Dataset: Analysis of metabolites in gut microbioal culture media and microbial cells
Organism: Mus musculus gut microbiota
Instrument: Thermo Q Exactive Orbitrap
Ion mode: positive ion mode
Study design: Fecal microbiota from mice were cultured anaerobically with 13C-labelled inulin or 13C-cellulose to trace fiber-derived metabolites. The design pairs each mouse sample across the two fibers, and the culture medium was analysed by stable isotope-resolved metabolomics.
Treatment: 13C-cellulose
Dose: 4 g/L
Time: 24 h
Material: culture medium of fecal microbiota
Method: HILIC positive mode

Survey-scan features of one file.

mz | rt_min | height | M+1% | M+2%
861.259 | 9.74 | 4.6e5 | 44 | -
273.090 | 9.77 | 2.0e6 | 19 | -
512.256 | 9.77 | 1.2e6 | 24 | -
106.050 | 9.77 | 1.2e6 | - | -
132.011 | 9.77 | 1.0e6 | - | -
245.095 | 9.77 | 9.4e5 | - | -
524.254 | 9.77 | 6.6e5 | - | -
271.128 | 9.79 | 1.4e6 | 7 | -
442.125 | 9.79 | 9.0e5 | - | -
204.134 | 9.79 | 7.7e5 | - | -
192.086 | 9.79 | 5.5e5 | - | -
510.238 | 9.79 | 5.4e5 | - | -
195.042 | 9.81 | 4.8e6 | - | -
210.043 | 9.81 | 3.1e6 | - | -
192.023 | 9.81 | 1.2e6 | - | -
100.022 | 9.81 | 1.2e6 | - | -
243.108 | 9.81 | 9.9e5 | - | -
88.040 | 9.81 | 8.3e5 | - | -
163.123 | 9.81 | 4.7e5 | - | -
148.042 | 9.84 | 5.2e5 | - | -
196.035 | 9.86 | 5.5e5 | - | -
288.166 | 9.86 | 5.2e5 | - | -
193.016 | 9.86 | 5.2e5 | - | -
132.102 | 9.89 | 5.4e6 | - | -
320.145 | 9.89 | 3.3e6 | 13 | -
150.076 | 9.89 | 1.9e6 | - | -
517.272 | 9.89 | 1.2e6 | 18 | -
193.032 | 9.89 | 9.5e5 | - | -
237.090 | 9.89 | 9.1e5 | - | -
203.114 | 9.89 | 7.0e5 | - | -
151.983 | 9.89 | 6.6e5 | - | -
315.177 | 9.89 | 6.4e5 | - | -
315.166 | 9.89 | 5.8e5 | - | -
214.014 | 9.89 | 5.3e5 | - | -
176.103 | 9.91 | 2.1e6 | - | -
373.171 | 9.91 | 1.2e6 | 16 | -
88.076 | 9.91 | 9.4e5 | - | -
255.133 | 9.91 | 8.3e5 | - | -
318.129 | 9.91 | 7.1e5 | - | -
242.186 | 9.93 | 1.9e6 | 17 | -
578.794 | 9.93 | 1.7e6 | 21 | -
410.188 | 9.93 | 1.2e6 | 16 | -
124.087 | 9.93 | 9.9e5 | - | -
373.182 | 9.93 | 9.1e5 | 15 | -
242.015 | 9.93 | 7.5e5 | - | -
222.043 | 9.93 | 6.1e5 | - | -
454.192 | 9.93 | 5.9e5 | - | -
441.191 | 9.93 | 5.3e5 | - | -
364.110 | 9.96 | 1.2e6 | 14 | -
231.097 | 9.96 | 5.0e5 | - | -
298.041 | 9.98 | 3.0e6 | 9 | 14
269.026 | 9.98 | 2.6e6 | 8 | 12
172.072 | 9.98 | 1.9e6 | - | -
254.015 | 9.98 | 1.7e6 | - | -
301.051 | 9.98 | 1.6e6 | - | -
164.092 | 9.98 | 1.4e6 | - | -
120.066 | 9.98 | 1.2e6 | - | -
299.072 | 9.98 | 8.6e5 | - | -
180.149 | 9.98 | 7.3e5 | - | -
236.004 | 9.98 | 5.3e5 | - | -
272.171 | 10.01 | 1.2e6 | - | -
579.296 | 10.01 | 1.0e6 | 36 | -
118.061 | 10.01 | 8.4e5 | - | -
456.156 | 10.01 | 7.1e5 | - | -
158.045 | 10.01 | 5.1e5 | - | -
276.119 | 10.01 | 5.1e5 | - | -
235.092 | 10.01 | 5.0e5 | - | -
230.015 | 10.03 | 1.0e6 | 12 | -
232.022 | 10.03 | 9.0e5 | - | -
113.071 | 10.03 | 7.5e5 | - | -
257.124 | 10.03 | 4.6e5 | - | -
168.029 | 10.08 | 1.4e6 | 9 | 13
259.092 | 10.12 | 1.1e6 | - | -
212.067 | 10.12 | 9.4e5 | 8 | -
197.041 | 10.12 | 8.0e5 | - | -
343.172 | 10.15 | 2.3e6 | 11 | -
139.123 | 10.15 | 1.5e6 | 8 | -
277.048 | 10.15 | 9.7e5 | 11 | -
132.138 | 10.15 | 8.7e5 | - | -
233.611 | 10.15 | 6.4e5 | - | -
466.215 | 10.15 | 5.3e5 | 23 | -
148.133 | 10.17 | 5.1e6 | - | -
220.027 | 10.20 | 3.6e6 | 8 | 5
202.017 | 10.20 | 1.8e6 | 7 | -
214.118 | 10.20 | 7.2e5 | - | -
233.113 | 10.20 | 7.0e5 | - | -
345.176 | 10.22 | 4.7e6 | 15 | -
259.140 | 10.22 | 8.1e5 | 13 | -
196.010 | 10.22 | 5.4e5 | - | -
277.139 | 10.24 | 2.8e6 | 12 | -
128.107 | 10.24 | 6.2e5 | 13 | -
216.098 | 10.27 | 1.5e6 | 9 | -
144.124 | 10.27 | 7.8e5 | - | -
324.059 | 10.27 | 5.0e5 | - | -
279.100 | 10.29 | 1.4e6 | 11 | -
212.118 | 10.29 | 1.2e6 | - | -
245.076 | 10.29 | 1.2e6 | 11 | -
242.124 | 10.32 | 2.0e6 | 8 | -
292.132 | 10.32 | 1.3e6 | - | -
145.133 | 10.32 | 8.8e5 | - | -
147.140 | 10.32 | 6.4e5 | - | -
245.989 | 10.32 | 4.7e5 | - | -
262.103 | 10.34 | 1.4e6 | 10 | -
395.111 | 10.36 | 7.9e5 | 17 | -
244.129 | 10.36 | 6.3e5 | - | -
215.066 | 10.39 | 1.1e6 | - | -
117.055 | 10.39 | 7.5e5 | - | -
269.026 | 10.39 | 5.2e5 | - | -
160.006 | 10.41 | 3.0e6 | 5 | 4
116.071 | 10.41 | 1.6e6 | - | -
189.009 | 10.41 | 7.5e5 | - | -
146.136 | 10.41 | 7.0e5 | - | -
257.005 | 10.41 | 6.4e5 | - | -
114.001 | 10.41 | 6.2e5 | - | -
232.111 | 10.41 | 5.6e5 | - | -
284.999 | 10.43 | 2.1e6 | 9 | 13
106.087 | 10.43 | 1.4e6 | - | -
272.999 | 10.43 | 1.0e6 | - | -
284.036 | 10.43 | 8.2e5 | - | -
373.099 | 10.43 | 4.6e5 | - | -
141.996 | 10.43 | 4.5e5 | - | -
190.017 | 10.46 | 5.6e6 | 8 | 4
142.123 | 10.46 | 3.0e6 | 11 | -
205.118 | 10.46 | 9.4e5 | 13 | -
261.155 | 10.46 | 8.3e5 | - | -
393.957 | 10.46 | 7.8e5 | - | -
232.129 | 10.46 | 6.2e5 | - | -
258.144 | 10.46 | 5.9e5 | 20 | -
163.162 | 10.48 | 5.1e6 | 5 | -
176.001 | 10.48 | 3.7e6 | 4 | -
172.006 | 10.48 | 2.9e6 | 7 | 4
169.991 | 10.48 | 2.7e6 | 8 | -
146.165 | 10.48 | 2.2e6 | - | -
300.195 | 10.48 | 1.3e6 | - | -
144.129 | 10.48 | 1.3e6 | - | -
151.075 | 10.48 | 9.7e5 | - | -
239.102 | 10.48 | 7.4e5 | - | -
148.172 | 10.48 | 6.8e5 | - | -
504.240 | 10.48 | 6.2e5 | 19 | -
167.118 | 10.48 | 5.8e5 | - | -
289.114 | 10.51 | 6.3e5 | 19 | -
449.169 | 10.51 | 4.6e5 | - | -
260.135 | 10.53 | 5.1e5 | - | -
582.216 | 10.55 | 8.2e5 | 23 | -
414.045 | 10.55 | 6.0e5 | - | -
180.087 | 10.58 | 3.9e6 | 7 | -
244.140 | 10.58 | 3.4e6 | 10 | -
435.154 | 10.58 | 2.7e6 | 18 | -
328.051 | 10.58 | 7.9e5 | - | -
435.198 | 10.58 | 4.8e5 | - | -
420.143 | 10.60 | 1.5e6 | - | -
266.069 | 10.60 | 1.1e6 | - | -
346.016 | 10.60 | 7.9e5 | - | -
226.020 | 10.60 | 6.5e5 | - | -
285.092 | 10.63 | 2.0e6 | - | -
145.019 | 10.63 | 1.9e6 | - | -
342.069 | 10.63 | 9.4e5 | - | -
264.053 | 10.63 | 8.3e5 | - | -
173.986 | 10.63 | 6.9e5 | - | -
373.171 | 10.63 | 5.3e5 | - | -
278.069 | 10.63 | 5.0e5 | - | -
281.026 | 10.65 | 5.1e6 | 9 | 9
349.106 | 10.65 | 3.5e6 | 14 | 4
137.107 | 10.65 | 2.5e6 | 9 | -
233.059 | 10.65 | 1.6e6 | - | -
118.123 | 10.65 | 7.1e5 | - | -
300.053 | 10.65 | 6.5e5 | - | -
751.280 | 10.65 | 6.0e5 | 37 | -
86.007 | 10.65 | 5.3e5 | - | -
324.074 | 10.65 | 4.9e5 | - | -
315.997 | 10.67 | 1.2e6 | 9 | 13
213.050 | 10.67 | 9.2e5 | - | -
149.107 | 10.67 | 8.5e5 | - | -
196.024 | 10.67 | 6.4e5 | - | -
345.133 | 10.67 | 5.8e5 | - | -
98.985 | 10.70 | 3.0e6 | - | -
309.075 | 10.70 | 2.0e6 | 9 | -
242.077 | 10.70 | 1.8e6 | 11 | -
392.112 | 10.70 | 1.5e6 | 17 | -
372.187 | 10.70 | 1.2e6 | 10 | -
272.135 | 10.70 | 5.8e5 | - | -
416.860 | 10.70 | 5.8e5 | - | -
189.033 | 10.70 | 5.2e5 | - | -
504.960 | 10.70 | 4.7e5 | - | -
247.038 | 10.72 | 1.5e6 | - | -
220.038 | 10.72 | 6.2e5 | - | -
256.048 | 10.72 | 4.7e5 | - | -
274.103 | 10.72 | 4.6e5 | - | -
312.130 | 10.75 | 4.7e5 | - | -
190.017 | 10.77 | 1.7e6 | 6 | -
310.113 | 10.77 | 1.4e6 | 12 | -
315.166 | 10.77 | 1.3e6 | 12 | -
207.111 | 10.77 | 9.3e5 | 16 | -
338.076 | 10.77 | 8.2e5 | - | -
172.006 | 10.77 | 7.0e5 | - | -
401.177 | 10.77 | 6.4e5 | 17 | -
431.006 | 10.79 | 1.6e6 | 13 | 16
162.022 | 10.79 | 1.6e6 | - | -
356.100 | 10.79 | 6.2e5 | - | -
184.027 | 10.79 | 5.5e5 | - | -
